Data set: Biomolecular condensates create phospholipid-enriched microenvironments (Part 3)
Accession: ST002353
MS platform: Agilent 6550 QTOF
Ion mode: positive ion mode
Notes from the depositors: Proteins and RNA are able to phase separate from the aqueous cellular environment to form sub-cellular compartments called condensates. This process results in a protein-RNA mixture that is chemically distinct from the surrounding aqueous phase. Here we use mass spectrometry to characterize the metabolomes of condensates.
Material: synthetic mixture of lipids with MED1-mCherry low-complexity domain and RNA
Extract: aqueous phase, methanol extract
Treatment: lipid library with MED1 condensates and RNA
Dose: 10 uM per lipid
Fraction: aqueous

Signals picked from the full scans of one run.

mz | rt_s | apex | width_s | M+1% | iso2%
308.117 | 36 | 4.8e5 | 8 | 18 | -
346.010 | 36 | 3.1e5 | 3 | - | -
251.237 | 36 | 3.0e5 | 27 | 19 | -
638.101 | 36 | 2.6e5 | 5 | 27 | -
420.332 | 36 | 1.7e5 | 43 | 25 | -
237.221 | 36 | 1.6e5 | 21 | - | -
317.056 | 36 | 1.3e5 | 4 | - | -
674.462 | 36 | 1.1e5 | 3 | - | -
338.342 | 36 | 1.0e5 | 4 | - | -
329.096 | 36 | 9.9e4 | 5 | - | -
291.266 | 36 | 9.6e4 | 22 | - | -
277.252 | 36 | 9.4e4 | 9 | - | -
225.149 | 36 | 9.2e4 | 43 | - | -
149.023 | 36 | 8.9e4 | 42 | - | -
263.236 | 36 | 8.1e4 | 45 | - | -
129.066 | 36 | 6.4e4 | 17 | - | -
249.221 | 36 | 6.4e4 | 23 | - | -
371.315 | 36 | 6.1e4 | 42 | - | -
265.253 | 36 | 6.0e4 | 4 | - | -
391.284 | 36 | 5.8e4 | 43 | - | -
321.130 | 37 | 4.9e5 | 20 | 13 | -
930.192 | 37 | 3.1e5 | 16 | 35 | 12
325.201 | 37 | 2.0e5 | 42 | - | -
201.102 | 37 | 1.8e5 | 12 | 14 | -
311.186 | 37 | 1.7e5 | 19 | - | -
221.117 | 37 | 1.6e5 | 42 | - | -
223.206 | 37 | 1.3e5 | 35 | - | -
419.088 | 37 | 1.1e5 | 9 | - | -
249.108 | 37 | 1.0e5 | 10 | - | -
609.146 | 37 | 7.8e4 | 9 | - | -
59.060 | 37 | 5.3e4 | 19 | - | -
229.097 | 37 | 5.0e4 | 10 | - | -
315.081 | 38 | 6.1e5 | 16 | 12 | -
901.238 | 38 | 1.0e5 | 16 | 36 | -
292.114 | 38 | 8.0e4 | 18 | - | -
293.175 | 41 | 3.1e6 | 42 | 14 | -
311.203 | 41 | 1.3e5 | 15 | - | -
89.070 | 41 | 5.9e4 | 24 | - | -
260.166 | 42 | 9.7e4 | 41 | - | -
160.060 | 43 | 2.3e5 | 30 | - | -
296.106 | 43 | 6.0e4 | 31 | - | -
168.102 | 43 | 5.2e4 | 17 | - | -
371.075 | 46 | 1.3e5 | 16 | - | -
293.100 | 47 | 2.2e7 | 41 | 16 | 3
159.077 | 47 | 1.1e5 | 14 | - | -
132.066 | 47 | 7.5e4 | 30 | - | -
247.093 | 47 | 6.2e4 | 26 | - | -
235.093 | 48 | 1.9e5 | 17 | - | -
187.072 | 48 | 1.3e5 | 13 | - | -
131.082 | 48 | 7.0e4 | 15 | - | -
189.087 | 49 | 2.5e5 | 12 | - | -
773.587 | 52 | 2.0e5 | 9 | 60 | -
353.233 | 52 | 5.3e4 | 42 | - | -
266.212 | 54 | 1.0e5 | 41 | - | -
335.011 | 58 | 8.0e4 | 14 | - | -
466.410 | 62 | 8.6e4 | 12 | 34 | -
452.395 | 62 | 7.5e4 | 13 | 33 | -
502.341 | 62 | 6.6e4 | 12 | - | -
793.633 | 62 | 6.3e4 | 18 | 33 | -
422.384 | 62 | 5.8e4 | 12 | 33 | -
903.379 | 62 | 5.3e4 | 17 | 55 | -
674.463 | 63 | 1.4e5 | 18 | 42 | -
510.437 | 63 | 1.1e5 | 12 | 29 | -
475.299 | 63 | 7.5e4 | 16 | 35 | -
438.379 | 63 | 7.1e4 | 13 | 32 | -
492.324 | 63 | 6.4e4 | 16 | - | -
496.421 | 65 | 9.2e4 | 12 | 30 | -
792.629 | 66 | 1.1e5 | 18 | - | -
295.206 | 66 | 9.6e4 | 22 | - | -
60.044 | 66 | 8.8e4 | 49 | - | -
482.406 | 66 | 7.3e4 | 12 | 32 | -
468.391 | 66 | 5.5e4 | 12 | 33 | -
415.212 | 67 | 1.0e5 | 41 | 26 | -
238.144 | 67 | 8.9e4 | 27 | - | -
321.315 | 67 | 8.7e4 | 42 | 24 | -
554.463 | 67 | 8.7e4 | 10 | 32 | -
540.447 | 67 | 7.5e4 | 10 | 30 | -
335.331 | 67 | 6.0e4 | 42 | - | -
310.202 | 68 | 9.1e5 | 41 | - | -
294.206 | 68 | 5.0e5 | 42 | - | -
220.170 | 68 | 1.1e5 | 42 | - | -
354.229 | 68 | 7.5e4 | 26 | 24 | -
526.432 | 68 | 6.1e4 | 9 | 33 | -
312.212 | 68 | 5.2e4 | 25 | - | -
219.138 | 68 | 5.2e4 | 21 | - | -
237.113 | 69 | 6.3e5 | 42 | 15 | -
292.191 | 69 | 1.1e5 | 27 | - | -
209.117 | 69 | 8.4e4 | 42 | - | -
277.181 | 69 | 8.0e4 | 41 | 27 | -
351.227 | 69 | 7.4e4 | 14 | 23 | -
250.987 | 69 | 5.9e4 | 10 | - | -
165.054 | 69 | 5.8e4 | 27 | - | -
512.417 | 69 | 5.0e4 | 8 | - | -
269.247 | 69 | 5.0e4 | 42 | - | -
598.489 | 70 | 6.8e4 | 7 | 37 | -
584.474 | 70 | 6.1e4 | 7 | 35 | -
59.059 | 70 | 5.3e4 | 15 | - | -
504.325 | 71 | 2.5e6 | 7 | 29 | 5
487.298 | 71 | 4.8e5 | 7 | 29 | -
545.351 | 71 | 2.5e5 | 6 | 41 | -
565.275 | 71 | 1.8e5 | 9 | 36 | -
582.302 | 71 | 7.2e4 | 10 | 38 | -
642.516 | 71 | 6.6e4 | 4 | - | -
532.354 | 71 | 6.3e4 | 16 | 41 | -
570.458 | 71 | 5.9e4 | 6 | - | -
295.184 | 73 | 5.9e4 | 6 | - | -
269.211 | 73 | 5.0e4 | 42 | - | -
315.081 | 74 | 6.1e5 | 19 | 12 | -
930.191 | 74 | 7.5e4 | 4 | - | -
189.087 | 75 | 8.6e4 | 5 | - | -
927.427 | 76 | 1.7e5 | 6 | 57 | -
869.375 | 77 | 2.9e6 | 8 | 58 | 17
901.345 | 77 | 5.5e4 | 7 | - | -
1177.459 | 78 | 2.2e5 | 11 | 67 | 26
801.553 | 78 | 8.4e4 | 8 | 52 | -
663.455 | 80 | 1.8e6 | 8 | 45 | 10
885.370 | 80 | 1.7e6 | 8 | 56 | 17
902.396 | 80 | 4.5e5 | 8 | 61 | 16
680.481 | 80 | 1.0e5 | 8 | 47 | 12
1344.575 | 80 | 6.9e4 | 6 | 187 | -
721.507 | 80 | 5.3e4 | 8 | 53 | -
654.333 | 81 | 1.7e5 | 6 | 38 | 8
637.306 | 81 | 6.4e4 | 6 | 36 | -
473.318 | 82 | 7.1e4 | 5 | 38 | -
502.318 | 84 | 9.2e5 | 4 | 31 | 6
485.291 | 84 | 9.1e5 | 5 | 30 | 6
543.343 | 84 | 1.1e5 | 5 | 36 | -
337.201 | 84 | 5.6e4 | 5 | - | -
452.323 | 85 | 4.1e5 | 6 | 24 | -
392.255 | 85 | 3.6e5 | 6 | - | -
366.373 | 85 | 1.1e5 | 10 | 28 | -
393.288 | 87 | 1.8e7 | 10 | 26 | 3
376.261 | 87 | 8.0e6 | 9 | 21 | 3
751.514 | 87 | 1.6e6 | 7 | 44 | 12
768.539 | 87 | 3.9e5 | 7 | 45 | 12
434.313 | 87 | 1.7e5 | 22 | 26 | -
398.241 | 87 | 1.6e5 | 10 | 37 | -
773.494 | 87 | 8.7e4 | 5 | 45 | -
254.211 | 87 | 6.1e4 | 18 | - | -
421.319 | 87 | 5.5e4 | 10 | - | -
226.180 | 88 | 1.5e6 | 10 | 15 | -
675.677 | 88 | 6.5e5 | 12 | 51 | 13
244.191 | 88 | 5.0e5 | 11 | 15 | -
208.169 | 88 | 2.3e5 | 12 | - | -
209.154 | 88 | 1.8e5 | 12 | 17 | -
198.185 | 88 | 1.5e5 | 10 | 14 | -
191.143 | 88 | 9.2e4 | 11 | - | -
173.132 | 88 | 7.5e4 | 11 | - | -
338.343 | 88 | 7.2e6 | 12 | 21 | 3
242.211 | 88 | 5.4e4 | 16 | - | -
352.321 | 90 | 6.3e5 | 9 | 24 | -
354.336 | 90 | 2.8e5 | 9 | 25 | -
310.310 | 90 | 1.8e5 | 11 | 21 | -
415.212 | 90 | 5.9e4 | 14 | - | -
336.326 | 90 | 7.2e5 | 8 | 25 | -
387.189 | 90 | 7.3e4 | 7 | 23 | -
334.310 | 90 | 6.6e4 | 15 | - | -
378.356 | 90 | 5.7e4 | 8 | - | -
368.315 | 92 | 1.1e5 | 11 | 26 | -
422.384 | 93 | 4.1e5 | 6 | 26 | -
294.206 | 93 | 3.1e5 | 5 | - | -
448.363 | 93 | 1.3e5 | 4 | - | -
266.211 | 93 | 1.0e5 | 6 | - | -
405.357 | 93 | 9.7e4 | 6 | 26 | -
308.294 | 93 | 5.2e4 | 8 | - | -
277.180 | 93 | 5.2e4 | 5 | - | -
377.326 | 93 | 1.5e5 | 6 | 21 | -
370.331 | 93 | 1.4e5 | 8 | 25 | -
296.258 | 93 | 1.0e5 | 7 | - | -
408.368 | 93 | 9.5e4 | 6 | 28 | 24
395.357 | 93 | 9.2e4 | 6 | 17 | -
380.337 | 94 | 2.0e5 | 5 | 26 | 5
492.389 | 94 | 1.5e5 | 5 | 29 | -
363.310 | 94 | 9.1e4 | 5 | 23 | -
280.263 | 94 | 8.0e4 | 7 | 24 | -
256.227 | 94 | 7.6e4 | 9 | - | -
372.346 | 94 | 7.4e4 | 7 | 25 | -
466.411 | 95 | 1.1e6 | 5 | 28 | 5
458.348 | 95 | 1.5e5 | 6 | 27 | -
228.196 | 96 | 1.4e6 | 15 | 14 | -
452.395 | 96 | 3.8e5 | 4 | 25 | 5
330.032 | 96 | 1.3e5 | 6 | - | -
536.416 | 96 | 1.1e5 | 5 | 30 | -
420.332 | 96 | 1.0e5 | 7 | - | -
211.169 | 96 | 8.1e4 | 15 | - | -
193.158 | 96 | 7.4e4 | 16 | - | -
386.326 | 96 | 5.3e4 | 11 | 31 | -
438.380 | 97 | 1.0e6 | 5 | 24 | 4
293.174 | 97 | 8.2e5 | 13 | 17 | -
279.093 | 97 | 2.3e5 | 5 | 19 | -
214.180 | 97 | 1.4e5 | 6 | 13 | -
552.484 | 97 | 1.1e5 | 4 | 35 | -
471.379 | 97 | 9.5e4 | 4 | 31 | -
444.379 | 97 | 6.2e4 | 22 | 29 | -
424.364 | 98 | 6.5e5 | 4 | 26 | 4
310.202 | 98 | 4.4e5 | 8 | 20 | -
502.374 | 98 | 2.7e5 | 4 | 30 | -
524.452 | 98 | 7.3e4 | 4 | - | -
407.337 | 98 | 5.0e4 | 4 | - | -
510.438 | 99 | 1.5e6 | 5 | 28 | -
181.026 | 99 | 8.4e5 | 5 | - | -
496.422 | 99 | 4.4e5 | 4 | 29 | -
514.056 | 99 | 3.5e5 | 5 | 20 | 30
198.053 | 99 | 2.8e5 | 5 | - | -
518.362 | 99 | 2.2e5 | 4 | 30 | -
200.165 | 99 | 8.1e4 | 5 | - | -
488.359 | 99 | 6.7e4 | 4 | - | -
569.099 | 100 | 2.7e6 | 5 | 22 | 25
362.059 | 100 | 2.3e6 | 4 | 13 | 17
208.047 | 100 | 1.5e6 | 4 | 8 | 9
482.407 | 100 | 1.2e6 | 5 | 27 | 5
468.391 | 100 | 6.0e5 | 4 | 28 | -
179.020 | 100 | 5.3e5 | 4 | 8 | -
546.401 | 100 | 1.9e5 | 4 | 34 | -
596.511 | 100 | 1.8e5 | 4 | - | -
516.066 | 100 | 1.4e5 | 5 | - | -
437.374 | 100 | 1.2e5 | 4 | - | -
239.079 | 100 | 1.0e5 | 4 | - | -
573.092 | 100 | 8.6e4 | 4 | - | -
288.253 | 100 | 7.1e4 | 4 | - | -
360.043 | 100 | 6.9e4 | 6 | - | -
149.010 | 100 | 6.4e4 | 4 | - | -
526.433 | 101 | 1.1e6 | 4 | 29 | -
554.465 | 101 | 1.0e6 | 4 | 32 | -
598.490 | 101 | 7.3e5 | 3 | 36 | -
512.417 | 101 | 5.6e5 | 3 | 29 | -
540.448 | 101 | 3.9e5 | 4 | - | -
584.474 | 101 | 2.4e5 | 3 | - | -
684.563 | 101 | 1.9e5 | 3 | - | -
590.427 | 101 | 1.8e5 | 3 | - | -
371.291 | 101 | 8.1e4 | 3 | - | -
343.260 | 102 | 1.1e6 | 4 | 21 | -
570.459 | 102 | 7.1e5 | 3 | 35 | -
614.484 | 102 | 4.8e5 | 5 | 33 | -
642.516 | 102 | 4.1e5 | 4 | 35 | -
728.588 | 102 | 2.0e5 | 4 | - | -
628.499 | 102 | 1.7e5 | 4 | - | -
930.148 | 102 | 1.1e5 | 4 | 40 | 50
154.086 | 102 | 7.5e4 | 41 | - | -
220.169 | 102 | 7.4e4 | 16 | - | -
686.543 | 103 | 1.7e5 | 5 | 38 | -
721.094 | 103 | 1.4e5 | 6 | 30 | -
329.244 | 103 | 9.2e4 | 5 | - | -
700.557 | 103 | 6.9e4 | 4 | - | -
257.222 | 103 | 6.4e4 | 4 | - | -
315.081 | 104 | 5.5e6 | 53 | 10 | 2
600.470 | 104 | 1.8e5 | 4 | 30 | -
772.615 | 104 | 1.3e5 | 5 | 49 | -
331.054 | 104 | 1.1e5 | 28 | 12 | -
678.479 | 104 | 6.3e4 | 5 | - | -
59.059 | 105 | 8.9e4 | 48 | - | -
672.526 | 105 | 7.8e4 | 6 | 37 | -
658.511 | 106 | 3.3e5 | 5 | 35 | 9
744.584 | 107 | 8.2e4 | 5 | - | -
816.641 | 108 | 1.6e5 | 5 | 48 | -
644.495 | 108 | 1.4e5 | 5 | 34 | -
730.568 | 108 | 1.2e5 | 5 | 38 | -
722.505 | 108 | 5.2e4 | 5 | - | -
716.551 | 109 | 5.2e4 | 5 | 40 | -
702.536 | 110 | 1.8e5 | 7 | 39 | 10
860.667 | 113 | 6.9e4 | 13 | 48 | -
774.592 | 113 | 6.0e4 | 28 | 39 | -
307.114 | 115 | 6.2e4 | 28 | - | -
287.197 | 117 | 8.2e4 | 8 | - | -
293.174 | 118 | 1.5e6 | 30 | 17 | -
237.112 | 118 | 4.3e5 | 21 | 14 | -
221.117 | 118 | 1.1e5 | 20 | 15 | -
325.201 | 118 | 1.1e5 | 32 | 29 | -
773.589 | 118 | 6.1e4 | 44 | - | -
209.117 | 118 | 6.0e4 | 21 | - | -
251.237 | 118 | 5.4e4 | 35 | - | -
277.182 | 118 | 5.4e4 | 28 | - | -
310.202 | 119 | 4.8e5 | 35 | - | -
294.205 | 119 | 2.4e5 | 41 | - | -
308.207 | 119 | 1.3e5 | 18 | 24 | -
291.181 | 119 | 6.3e4 | 20 | - | -
415.211 | 119 | 5.9e4 | 38 | 27 | -
238.144 | 119 | 5.1e4 | 35 | - | -
292.191 | 120 | 6.9e4 | 64 | - | -
746.563 | 120 | 6.4e4 | 19 | 42 | -
351.227 | 121 | 7.5e4 | 44 | 23 | -
311.191 | 122 | 1.7e5 | 44 | - | -
792.629 | 124 | 1.0e5 | 57 | 56 | 18
212.165 | 125 | 6.6e4 | 31 | - | -
674.463 | 125 | 5.9e4 | 58 | 45 | -
289.140 | 125 | 5.3e4 | 19 | - | -
230.175 | 125 | 5.1e4 | 30 | - | -
146.081 | 127 | 1.5e5 | 14 | 9 | -
168.102 | 133 | 5.2e4 | 7 | - | -
250.987 | 138 | 1.5e5 | 49 | - | -
208.170 | 143 | 1.9e5 | 14 | - | -
276.269 | 143 | 9.1e4 | 10 | 22 | -
532.125 | 144 | 2.5e5 | 7 | 25 | 15
378.113 | 145 | 1.3e6 | 7 | 20 | 5
248.238 | 145 | 1.4e5 | 8 | 22 | -
349.085 | 145 | 1.1e5 | 8 | - | -
262.253 | 145 | 8.1e4 | 10 | 23 | -
326.378 | 146 | 1.1e5 | 6 | 25 | -
196.169 | 146 | 5.7e4 | 12 | 15 | -
220.206 | 147 | 1.7e5 | 8 | - | -
234.221 | 147 | 1.0e5 | 9 | 20 | -
396.420 | 147 | 6.1e4 | 5 | 28 | -
290.284 | 147 | 5.5e4 | 12 | - | -
340.357 | 148 | 1.2e5 | 5 | 28 | -
332.331 | 148 | 1.0e5 | 6 | - | -
368.389 | 148 | 9.7e4 | 5 | 29 | -
206.102 | 148 | 9.3e4 | 11 | 13 | -
292.226 | 148 | 5.6e4 | 6 | - | -
312.326 | 149 | 1.7e5 | 5 | 22 | -
206.190 | 149 | 1.2e5 | 8 | 16 | -
304.300 | 149 | 6.2e4 | 14 | - | -
250.144 | 149 | 5.5e4 | 6 | - | -
242.284 | 150 | 2.2e5 | 4 | 16 | -
284.295 | 150 | 1.7e5 | 5 | 21 | -
192.175 | 150 | 1.3e5 | 7 | 17 | -
350.059 | 151 | 6.9e5 | 5 | 13 | 18
256.263 | 151 | 7.9e4 | 5 | - | -
209.200 | 151 | 5.5e4 | 5 | - | -
196.046 | 151 | 5.1e4 | 7 | - | -
219.174 | 152 | 5.6e5 | 4 | - | -
262.180 | 152 | 3.8e5 | 5 | 17 | -
195.185 | 152 | 8.2e4 | 4 | - | -
228.232 | 152 | 7.3e4 | 4 | - | -
178.158 | 152 | 6.9e4 | 6 | 15 | -
262.214 | 152 | 5.8e4 | 6 | - | -
266.212 | 153 | 4.6e5 | 5 | 17 | -
181.170 | 153 | 8.8e4 | 4 | - | -
288.289 | 153 | 6.8e4 | 5 | 20 | -
137.096 | 153 | 6.6e4 | 4 | - | -
279.207 | 154 | 3.4e6 | 5 | 15 | 2
244.206 | 154 | 2.6e5 | 4 | - | -
590.207 | 154 | 1.3e5 | 9 | 33 | -
254.175 | 154 | 1.1e5 | 5 | - | -
573.180 | 154 | 9.9e4 | 11 | 31 | 17
466.176 | 154 | 9.5e4 | 11 | 22 | -
214.180 | 154 | 9.1e4 | 5 | - | -
348.043 | 154 | 8.9e4 | 8 | 14 | -
290.268 | 154 | 7.0e4 | 4 | - | -
211.181 | 154 | 6.0e4 | 5 | - | -
449.149 | 154 | 5.5e4 | 11 | 19 | -
164.143 | 154 | 5.3e4 | 8 | - | -
242.176 | 154 | 5.1e4 | 6 | - | -
295.202 | 155 | 2.3e5 | 5 | 18 | -
130.159 | 155 | 2.0e5 | 4 | - | -
282.207 | 155 | 1.8e5 | 4 | - | -
274.274 | 155 | 1.3e5 | 5 | 18 | -
226.180 | 155 | 1.3e5 | 5 | - | -
167.154 | 155 | 9.4e4 | 5 | - | -
277.192 | 156 | 1.2e7 | 5 | 17 | -
275.175 | 156 | 1.3e5 | 5 | - | -
470.159 | 156 | 8.9e4 | 7 | 23 | -
153.138 | 156 | 7.7e4 | 4 | - | -
170.117 | 157 | 2.2e5 | 8 | 12 | -
198.148 | 157 | 1.3e5 | 6 | - | -
123.080 | 157 | 8.2e4 | 5 | - | -
158.095 | 157 | 6.9e4 | 6 | - | -
139.122 | 158 | 9.2e4 | 5 | - | -
220.170 | 158 | 6.8e4 | 19 | 22 | -
182.153 | 158 | 6.5e4 | 5 | - | -
557.098 | 159 | 8.5e5 | 6 | 23 | 28
235.180 | 159 | 2.7e5 | 5 | - | -
362.058 | 159 | 1.5e5 | 6 | 13 | 21
208.046 | 159 | 1.4e5 | 7 | 10 | 12
403.085 | 159 | 9.2e4 | 6 | 18 | 19
125.107 | 159 | 7.3e4 | 4 | - | -
179.019 | 159 | 7.2e4 | 7 | - | -
138.091 | 160 | 6.2e4 | 5 | - | -
136.112 | 160 | 5.0e4 | 6 | - | -
331.260 | 161 | 2.8e5 | 5 | 18 | -
764.136 | 161 | 1.6e5 | 7 | 32 | 40
516.209 | 161 | 1.5e5 | 13 | 25 | -
154.123 | 162 | 9.9e4 | 4 | - | -
196.133 | 162 | 6.2e4 | 6 | - | -
149.010 | 162 | 5.4e4 | 8 | - | -
292.115 | 165 | 5.5e4 | 12 | - | -
293.100 | 167 | 1.8e7 | 11 | 13 | 2
160.061 | 167 | 1.6e5 | 11 | - | -
307.114 | 167 | 9.9e4 | 10 | - | -
159.077 | 167 | 8.3e4 | 10 | - | -
371.076 | 167 | 7.1e4 | 10 | - | -
132.066 | 167 | 5.6e4 | 11 | - | -
187.072 | 168 | 1.2e5 | 9 | - | -
930.191 | 168 | 7.4e4 | 112 | 39 | -
131.082 | 168 | 5.3e4 | 10 | - | -
237.113 | 169 | 4.3e5 | 14 | 14 | -
176.092 | 169 | 1.4e5 | 9 | 15 | -
192.087 | 169 | 1.4e5 | 11 | - | -
158.082 | 169 | 9.7e4 | 9 | - | -
195.124 | 170 | 5.8e5 | 8 | 9 | -
174.077 | 170 | 1.6e5 | 10 | - | -
251.238 | 170 | 7.0e4 | 9 | - | -
321.130 | 171 | 1.1e5 | 9 | - | -
235.093 | 172 | 1.7e5 | 8 | 12 | -
420.333 | 173 | 5.3e4 | 16 | - | -
294.189 | 177 | 2.6e5 | 22 | - | -
251.247 | 177 | 6.1e4 | 31 | - | -
420.335 | 177 | 4.9e4 | 140 | - | -
132.075 | 179 | 5.1e4 | 29 | - | -
378.123 | 182 | 6.1e5 | 19 | 20 | 6
139.061 | 183 | 2.4e5 | 16 | - | -
